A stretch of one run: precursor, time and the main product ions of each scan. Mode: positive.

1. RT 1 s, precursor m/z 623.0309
331.9544	14.4%
393.9716	25.5%
413.9734	14.5%
415.9720	15.8%
455.9855	18.9%
475.9933	23.6%
477.9898	41.8%
540.0056	100.0%
558.0178	33.4%
623.0326	97.4%

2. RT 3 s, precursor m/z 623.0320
393.9698	26.3%
413.9792	16.7%
415.9749	14.3%
455.9864	16.1%
475.9943	23.2%
477.9905	40.1%
540.0052	96.8%
541.0050	13.5%
558.0193	33.2%
623.0323	100.0%

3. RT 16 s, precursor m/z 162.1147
102.0970	100.0%
103.0434	66.0%
103.0895	5.0%
104.0353	5.4%
162.1156	73.6%

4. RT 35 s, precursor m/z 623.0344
331.9533	12.0%
393.9671	24.5%
413.9710	13.1%
415.9722	15.4%
455.9850	22.8%
475.9893	23.5%
477.9844	40.6%
540.0054	100.0%
558.0192	36.6%
623.0317	87.2%

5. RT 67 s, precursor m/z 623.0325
393.9697	26.5%
413.9745	13.8%
415.9711	15.6%
455.9896	24.2%
475.9913	20.1%
477.9882	43.1%
540.0054	100.0%
541.0146	11.6%
558.0197	37.2%
623.0327	95.0%

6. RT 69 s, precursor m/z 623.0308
331.9543	11.4%
393.9685	19.9%
413.9748	14.2%
455.9887	16.4%
475.9968	22.3%
477.9899	32.9%
539.9214	10.2%
540.0062	100.0%
558.0166	31.1%
623.0310	85.3%

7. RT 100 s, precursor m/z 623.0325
393.9706	26.8%
413.9789	17.3%
415.9727	17.7%
455.9874	21.2%
475.9913	22.8%
477.9900	38.7%
540.0053	97.7%
541.0156	12.7%
558.0153	35.6%
623.0303	100.0%

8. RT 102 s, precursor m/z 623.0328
331.9546	14.1%
393.9724	26.5%
413.9790	17.0%
415.9711	15.3%
455.9876	24.7%
475.9948	24.2%
477.9873	41.2%
540.0056	100.0%
558.0149	33.5%
623.0319	90.8%

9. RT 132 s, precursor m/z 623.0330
393.9692	23.7%
413.9700	11.6%
415.9721	13.2%
455.9899	18.5%
475.9955	24.5%
477.9866	39.3%
540.0069	100.0%
541.0084	10.9%
558.0161	33.6%
623.0308	89.4%

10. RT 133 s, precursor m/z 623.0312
331.9509	15.3%
393.9687	27.5%
413.9755	19.7%
415.9728	15.7%
455.9845	21.0%
475.9958	23.4%
477.9866	38.0%
540.0059	100.0%
558.0166	32.5%
623.0338	96.4%

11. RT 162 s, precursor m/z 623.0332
331.9544	16.6%
393.9668	27.7%
413.9767	21.3%
415.9726	17.9%
455.9870	22.7%
475.9919	26.2%
477.9894	43.7%
540.0075	100.0%
558.0193	38.4%
623.0322	92.6%

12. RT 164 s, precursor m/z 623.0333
331.9515	12.8%
393.9703	22.5%
413.9745	12.5%
415.9691	12.0%
455.9915	21.0%
475.9948	22.9%
477.9868	36.8%
540.0059	100.0%
558.0227	34.5%
623.0328	92.8%

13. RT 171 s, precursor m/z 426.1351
148.0382	8.2%
164.0746	18.1%
241.1003	35.7%
255.1136	100.0%
256.0978	99.0%
257.1026	8.1%
266.0784	19.4%
268.0794	11.9%
283.1082	74.8%
284.1033	23.0%

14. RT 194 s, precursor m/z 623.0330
393.9708	29.4%
413.9790	18.8%
415.9751	17.6%
455.9872	24.4%
475.9915	26.7%
477.9888	41.7%
540.0070	100.0%
541.0071	13.5%
558.0192	34.6%
623.0350	86.1%

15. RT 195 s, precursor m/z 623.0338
393.9686	23.5%
413.9779	16.3%
415.9752	12.7%
455.9899	23.0%
475.9956	22.7%
477.9899	38.2%
540.0051	100.0%
541.0093	12.5%
558.0174	35.2%
623.0328	83.5%

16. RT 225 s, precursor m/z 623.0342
331.9542	12.9%
393.9691	28.9%
413.9779	17.7%
415.9697	14.5%
455.9889	20.5%
475.9916	22.4%
477.9899	40.2%
540.0060	100.0%
558.0168	38.2%
623.0324	92.9%

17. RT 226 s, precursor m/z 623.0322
331.9554	15.3%
393.9716	31.4%
413.9755	13.7%
415.9743	15.6%
455.9875	22.8%
475.9938	24.5%
477.9879	42.5%
540.0059	100.0%
558.0143	33.4%
623.0317	86.0%

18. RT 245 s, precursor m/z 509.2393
113.0274	38.7%
121.0688	36.3%
173.1027	39.0%
175.1152	33.8%
269.1880	100.0%
297.1860	44.4%
297.2152	35.8%
315.1945	83.6%
315.2337	37.9%
333.2119	33.8%

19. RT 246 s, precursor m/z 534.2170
126.0247	22.4%
208.0650	30.7%
250.0771	32.7%
335.2354	100.0%
336.2408	33.7%
353.2480	49.0%
460.2515	79.5%
461.2538	26.3%
478.2629	28.9%
534.2203	47.0%

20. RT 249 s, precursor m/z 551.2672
148.0058	35.9%
335.2349	17.2%
393.2427	18.8%
411.2497	100.0%
429.2594	89.7%
460.2534	22.0%
482.2329	33.0%
500.2415	25.2%
518.2584	24.8%
536.2625	28.0%

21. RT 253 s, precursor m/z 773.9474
337.2527	18.1%
462.2664	100.0%
463.2699	30.6%
464.2677	9.2%
480.2767	56.0%
481.2807	18.0%
482.2801	5.4%
498.2873	28.2%
499.2917	8.1%
516.2991	9.6%

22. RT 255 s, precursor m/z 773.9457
208.0662	6.5%
337.2512	22.3%
462.2661	100.0%
463.2694	30.3%
464.2673	9.6%
480.2765	60.1%
481.2804	17.5%
498.2867	29.3%
499.2903	9.0%
516.2969	19.3%

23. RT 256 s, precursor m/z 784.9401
208.0662	19.8%
337.2542	27.8%
462.2659	98.9%
463.2677	28.4%
480.2733	20.3%
498.2864	18.2%
516.2976	31.2%
520.2700	22.3%
538.2803	100.0%
539.2858	33.3%

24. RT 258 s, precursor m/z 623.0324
331.9528	12.9%
393.9709	28.6%
413.9785	15.2%
415.9718	18.2%
455.9872	22.0%
475.9921	24.9%
477.9894	45.4%
540.0054	100.0%
558.0158	35.0%
623.0333	90.3%

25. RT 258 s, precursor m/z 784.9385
208.0657	19.7%
337.2566	20.0%
462.2669	100.0%
463.2704	29.2%
480.2745	21.6%
498.2873	20.1%
516.3000	29.6%
520.2637	19.6%
538.2808	97.3%
539.2836	29.6%

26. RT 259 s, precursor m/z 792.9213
208.0641	23.5%
337.2518	25.9%
462.2653	100.0%
463.2704	30.1%
480.2775	17.7%
498.2878	11.5%
500.2134	20.3%
516.2966	16.7%
538.2813	21.5%
560.2601	15.3%

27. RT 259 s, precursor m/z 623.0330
331.9542	12.6%
393.9699	27.6%
413.9752	17.2%
415.9712	14.7%
455.9872	20.3%
475.9948	24.9%
477.9904	42.8%
540.0069	100.0%
558.0170	36.2%
623.0324	94.0%

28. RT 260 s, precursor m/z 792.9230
208.0715	14.9%
337.2522	21.0%
462.2668	100.0%
463.2687	28.6%
480.2823	34.1%
498.2849	16.0%
500.2166	17.4%
516.2976	15.4%
538.2748	21.9%
560.2675	13.8%

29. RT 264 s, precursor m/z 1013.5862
208.0656	12.5%
337.2512	28.2%
462.2667	100.0%
463.2672	27.7%
464.2716	10.9%
480.2729	30.9%
481.2825	23.5%
498.2863	23.9%
499.2856	9.2%
516.3009	17.6%

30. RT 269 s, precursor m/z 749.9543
464.2813	100.0%
465.2856	30.4%
466.2824	7.8%
482.2907	11.1%

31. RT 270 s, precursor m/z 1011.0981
464.2820	100.0%
465.2855	28.8%
466.2796	9.5%
482.2937	38.4%
483.2916	11.2%
500.3058	17.2%
516.3001	8.9%
522.2855	79.8%
523.2910	24.5%
999.6041	9.0%

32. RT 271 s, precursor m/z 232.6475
107.0902	9.9%
108.0144	19.7%
119.0870	10.9%
126.0260	100.0%
133.1042	15.1%
135.1207	9.1%
145.1047	12.5%
147.1202	18.2%
159.1210	19.0%
161.1350	18.4%

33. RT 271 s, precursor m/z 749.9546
464.2810	100.0%
465.2843	32.0%
466.2829	10.0%
482.2918	12.6%

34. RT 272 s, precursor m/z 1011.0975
464.2815	100.0%
465.2845	32.5%
466.2825	8.7%
482.2936	45.7%
483.2937	12.3%
500.3015	16.5%
504.2715	9.3%
522.2838	87.9%
523.2880	27.9%
999.6001	9.3%

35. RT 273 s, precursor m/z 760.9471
464.2809	100.0%
465.2841	30.2%
466.2815	8.7%
482.2955	16.9%
486.2606	25.0%
504.2729	28.3%
505.2797	9.3%
522.2862	55.3%
523.2899	18.4%
524.2881	7.1%

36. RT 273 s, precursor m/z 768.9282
339.2689	6.9%
464.2804	100.0%
465.2826	28.7%
466.2813	9.9%
482.2909	7.1%
502.2300	7.6%
504.2811	4.3%
522.2892	7.4%

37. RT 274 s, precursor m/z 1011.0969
464.2824	100.0%
465.2870	32.9%
482.2942	39.3%
483.2953	10.4%
500.3058	14.2%
504.2758	8.9%
522.2855	88.5%
523.2910	25.3%
524.2865	10.2%
999.6010	8.8%

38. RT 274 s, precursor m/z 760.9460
464.2821	100.0%
465.2868	32.1%
466.2810	6.7%
482.2938	12.0%
486.2662	21.7%
487.2703	7.4%
504.2780	26.4%
505.2765	8.6%
522.2842	53.7%
523.2919	18.1%

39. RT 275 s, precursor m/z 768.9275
339.2654	6.8%
464.2822	100.0%
465.2862	30.2%
466.2845	9.9%
482.2984	6.4%
502.2345	7.4%
522.2899	9.1%

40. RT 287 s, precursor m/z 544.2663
157.1038	3.8%
159.1233	3.3%
163.0779	3.1%
171.1204	3.9%
211.1517	3.5%
257.2252	3.2%
526.2564	6.4%
538.2527	5.1%
542.2281	4.3%
544.2686	100.0%

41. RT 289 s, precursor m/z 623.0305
393.9694	25.6%
413.9763	14.9%
415.9745	13.6%
455.9885	21.9%
475.9947	24.2%
477.9887	38.7%
540.0071	100.0%
541.0123	13.7%
558.0171	30.3%
623.0312	88.5%

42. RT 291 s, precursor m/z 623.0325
393.9673	21.0%
413.9810	15.3%
415.9722	14.4%
455.9874	24.6%
475.9916	21.8%
477.9886	39.6%
540.0044	100.0%
541.0107	15.3%
558.0163	36.5%
623.0314	95.8%

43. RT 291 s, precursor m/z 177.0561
121.0312	49.6%
122.0363	8.6%
149.0266	100.0%
150.0311	12.8%

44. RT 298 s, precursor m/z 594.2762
519.2156	4.6%
554.2311	7.3%
558.2699	5.4%
573.2841	5.9%
574.2548	5.0%
576.2725	19.4%
578.1603	5.5%
578.2825	5.8%
592.2567	4.7%
594.2742	100.0%

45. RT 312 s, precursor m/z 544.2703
175.0202	5.6%
189.1282	5.4%
193.0607	5.4%
196.0236	5.1%
199.0317	5.9%
491.2945	8.8%
520.2386	6.8%
541.2368	6.7%
544.2637	100.0%

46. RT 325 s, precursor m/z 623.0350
393.9700	25.9%
413.9724	16.0%
415.9706	14.5%
455.9844	20.6%
475.9891	22.9%
477.9906	38.0%
540.0062	100.0%
541.0080	13.7%
558.0149	32.6%
623.0323	92.2%

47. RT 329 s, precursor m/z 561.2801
142.9415	100.0%
148.0079	33.9%
161.1290	7.8%
215.1805	8.0%
382.3104	9.0%
441.3290	11.2%
506.3287	18.7%
526.3044	10.4%
528.3167	32.2%
561.2784	33.7%

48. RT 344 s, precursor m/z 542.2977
104.1120	15.6%
148.0069	19.5%
184.0761	100.0%
185.0714	5.4%
417.2779	10.3%
418.2804	7.3%
443.3221	4.3%
542.2916	7.7%

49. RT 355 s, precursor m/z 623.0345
331.9526	14.8%
393.9734	26.8%
413.9708	14.3%
415.9746	14.0%
455.9901	23.3%
475.9923	16.9%
477.9895	38.3%
540.0054	100.0%
558.0181	33.2%
623.0335	99.3%

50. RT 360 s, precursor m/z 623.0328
331.9566	14.0%
393.9720	22.3%
413.9755	13.7%
415.9685	13.7%
455.9876	21.1%
475.9922	18.6%
477.9880	40.1%
540.0061	100.0%
558.0139	31.7%
623.0321	75.4%

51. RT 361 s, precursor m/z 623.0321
331.9555	14.5%
393.9692	22.4%
413.9766	18.1%
415.9706	18.0%
455.9879	13.6%
475.9944	22.6%
477.9931	35.6%
540.0052	100.0%
558.0212	24.1%
623.0330	91.8%

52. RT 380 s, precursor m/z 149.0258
111.0488	6.8%
121.0314	100.0%
122.0069	5.1%
122.0333	23.0%
149.0259	84.9%

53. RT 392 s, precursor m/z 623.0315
393.9684	22.0%
413.9749	20.2%
415.9694	18.1%
455.9827	18.1%
475.9971	23.6%
477.9887	33.7%
540.0060	100.0%
541.0081	15.6%
558.0186	27.2%
623.0308	83.3%

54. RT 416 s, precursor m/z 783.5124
184.0772	100.0%
185.0763	10.5%
208.0652	9.9%
374.9416	9.6%
542.4462	11.4%
542.4887	21.0%
666.4766	31.9%
667.4979	10.6%
725.5155	12.0%
725.5609	16.8%

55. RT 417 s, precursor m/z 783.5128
146.9802	11.5%
184.0469	20.4%
184.0753	100.0%
542.4563	12.7%
542.4925	27.8%
543.4730	14.2%
666.4292	7.6%
666.4965	14.2%
667.4998	12.7%
725.5531	23.7%

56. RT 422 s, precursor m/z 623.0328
331.9567	14.9%
393.9671	19.1%
413.9731	14.1%
415.9753	17.0%
455.9819	14.2%
475.9935	21.9%
477.9906	47.3%
540.0058	100.0%
558.0166	27.0%
623.0305	89.0%

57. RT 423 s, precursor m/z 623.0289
351.9573	14.6%
393.9736	26.1%
413.9771	15.7%
415.9680	20.2%
455.9894	20.2%
475.9954	26.0%
477.9894	42.4%
540.0041	100.0%
558.0136	35.1%
623.0330	84.9%

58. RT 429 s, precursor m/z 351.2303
125.0037	13.7%
184.0746	100.0%
185.0804	4.9%
194.1937	4.2%
264.2669	47.5%
265.2692	12.3%

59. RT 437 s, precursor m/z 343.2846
125.0018	8.4%
165.1583	5.5%
184.0744	100.0%
185.0800	6.3%
202.1107	5.7%
255.0782	5.1%
256.2476	5.6%
264.2276	14.0%
264.2715	59.7%
265.2779	13.6%

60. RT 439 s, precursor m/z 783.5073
146.9867	11.0%
184.0404	11.1%
184.0755	100.0%
542.4872	11.6%
543.4827	10.1%
666.3907	4.8%
666.4877	21.2%
667.4692	7.6%
725.5569	14.3%
726.5507	8.3%

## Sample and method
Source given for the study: animalia
Acquired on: maXis
Preparation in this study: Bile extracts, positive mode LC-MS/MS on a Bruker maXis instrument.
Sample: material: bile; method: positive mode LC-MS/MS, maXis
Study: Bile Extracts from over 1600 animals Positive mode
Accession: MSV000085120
